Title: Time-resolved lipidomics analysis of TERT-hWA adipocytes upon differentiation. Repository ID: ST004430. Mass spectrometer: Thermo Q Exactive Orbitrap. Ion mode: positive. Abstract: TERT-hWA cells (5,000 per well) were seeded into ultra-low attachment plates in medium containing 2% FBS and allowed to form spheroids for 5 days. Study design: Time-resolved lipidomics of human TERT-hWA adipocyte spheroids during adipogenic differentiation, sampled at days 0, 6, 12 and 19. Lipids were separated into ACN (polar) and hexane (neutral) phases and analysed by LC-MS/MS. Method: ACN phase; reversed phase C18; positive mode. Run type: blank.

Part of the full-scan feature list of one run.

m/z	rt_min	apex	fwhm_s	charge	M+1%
356.8496	34.17	9.9e3	63	-	-
328.2855	34.21	9.5e3	79	-	-
464.2870	34.21	8.9e3	55	-	-
696.7883	34.26	1.1e4	87	-	-
276.1448	34.26	9.1e3	35	-	-
636.7038	34.31	1.1e4	68	-	-
428.7786	34.40	1.1e4	76	-	-
304.3005	34.40	1.1e4	55	-	-
307.2474	34.40	9.1e3	82	-	-
330.1707	34.44	9.2e3	33	-	-
313.2356	34.49	8.9e3	19	-	-
399.2511	34.53	1.0e4	14	-	-
369.8875	34.53	1.0e4	16	-	-
283.1537	34.53	9.9e3	27	-	-
328.1512	34.58	9.0e3	22	-	-
311.1848	34.58	8.8e3	22	-	-
550.7874	34.63	1.1e4	96	-	-
